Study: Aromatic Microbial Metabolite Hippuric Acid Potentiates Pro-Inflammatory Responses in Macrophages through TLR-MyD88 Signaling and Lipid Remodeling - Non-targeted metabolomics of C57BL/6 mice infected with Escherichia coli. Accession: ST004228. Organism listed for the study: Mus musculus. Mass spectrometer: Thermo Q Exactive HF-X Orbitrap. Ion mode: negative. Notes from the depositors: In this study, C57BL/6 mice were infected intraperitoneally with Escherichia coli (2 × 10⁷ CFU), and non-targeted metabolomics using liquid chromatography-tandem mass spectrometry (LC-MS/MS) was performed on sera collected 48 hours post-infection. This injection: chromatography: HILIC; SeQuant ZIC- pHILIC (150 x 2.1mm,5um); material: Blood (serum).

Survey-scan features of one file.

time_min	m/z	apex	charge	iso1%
11.25	86.9747	7.8e6	-	-
11.27	96.9600	1.0e7	-	-
11.34	94.9806	8.0e6	-	-
11.38	91.0220	6.3e6	-	-
11.51	174.9566	1.7e8	-	-
11.51	143.1077	5.9e6	-	-
11.57	138.0196	6.4e6	-	-
11.57	157.1233	5.8e6	-	-
11.64	156.9461	4.0e7	1	1
11.64	91.0221	6.4e6	-	-
11.66	174.9566	1.6e8	-	-
11.66	94.9806	7.8e6	-	-
11.73	91.0221	6.3e6	-	-
11.75	156.9460	3.8e7	-	-
11.81	91.0221	6.6e6	-	-
11.81	143.1077	5.8e6	-	-
11.92	174.9566	1.3e8	1	0
12.00	156.9461	3.6e7	-	-
12.05	174.9566	1.3e8	-	-
12.05	156.9460	3.3e7	-	-
12.05	94.9806	6.6e6	-	-
12.11	91.0220	6.7e6	-	-
12.11	138.0196	6.5e6	-	-
12.15	143.1077	6.2e6	-	-
12.20	157.1233	6.1e6	-	-
12.22	174.9566	1.2e8	-	-
12.22	91.0221	6.7e6	-	-
12.24	156.9461	3.1e7	-	-
12.26	94.9806	6.9e6	-	-
12.45	174.9566	1.1e8	1	0
12.45	274.8821	2.0e7	-	-
12.51	91.0220	6.2e6	-	-
12.54	156.9460	3.0e7	-	-
12.56	94.9806	6.9e6	-	-
12.56	91.0221	6.1e6	-	-
12.62	138.0196	6.2e6	-	-
12.67	156.9460	2.9e7	-	-
12.75	91.0221	6.4e6	-	-
12.75	157.1234	6.0e6	-	-
12.84	156.9461	2.8e7	-	-
12.94	94.9806	6.6e6	-	-
12.99	91.0221	6.5e6	-	-
13.05	174.9566	9.9e7	-	-
13.18	174.9566	1.0e8	-	-
13.18	156.9461	2.7e7	-	-
13.18	157.1233	6.0e6	-	-
13.20	94.9806	6.4e6	-	-
13.24	91.0221	6.6e6	-	-
13.35	174.9566	9.8e7	-	-
13.35	156.9461	2.7e7	-	-
13.43	157.1233	6.2e6	-	-
13.54	94.9806	6.3e6	-	-
13.56	156.9461	2.6e7	-	-
13.60	94.9806	6.3e6	-	-
13.63	91.0221	6.4e6	-	-
13.71	156.9461	2.5e7	-	-
13.71	157.1234	5.9e6	-	-
13.78	91.0221	6.5e6	-	-
13.82	94.9806	6.2e6	-	-
13.84	156.9461	2.5e7	-	-
13.84	91.0221	6.7e6	-	-
13.90	156.9460	2.5e7	-	-
13.90	91.0220	6.6e6	-	-
13.95	157.1233	6.1e6	-	-
14.01	91.0221	6.0e6	-	-
14.05	156.9461	2.4e7	-	-
14.14	91.0221	7.0e6	-	-
14.14	138.0196	6.5e6	-	-
14.16	174.9566	9.1e7	-	-
14.16	157.1233	6.0e6	-	-
14.22	91.0221	6.6e6	-	-
14.35	94.9805	6.1e6	-	-
14.42	174.9563	8.4e7	-	-
14.46	156.9458	2.3e7	-	-
14.46	91.0219	6.6e6	-	-
14.46	157.1231	5.9e6	-	-
14.56	156.9460	2.2e7	-	-
14.58	91.0220	6.5e6	-	-
14.73	91.0221	6.8e6	-	-
14.75	94.9806	6.0e6	-	-
14.88	156.9461	2.3e7	-	-
14.88	94.9806	6.0e6	-	-
14.90	157.1233	6.0e6	-	-
14.95	174.9566	8.4e7	-	-
15.03	91.0220	7.2e6	1	2
15.05	138.0196	6.0e6	-	-
15.14	94.9806	5.9e6	-	-
15.22	156.9461	2.2e7	-	-
15.35	91.0220	6.9e6	-	-
15.44	91.0221	6.7e6	-	-
15.44	94.9806	6.0e6	-	-
15.54	91.0221	7.2e6	-	-
15.65	156.9461	2.2e7	-	-
15.67	174.9567	8.3e7	-	-
15.76	196.9387	6.3e6	-	-
15.82	100.9856	1.2e7	-	-
15.86	94.9806	6.3e6	-	-
15.86	122.9675	5.8e6	-	-
15.88	100.9856	2.3e7	-	-
15.89	162.9601	2.4e7	-	-
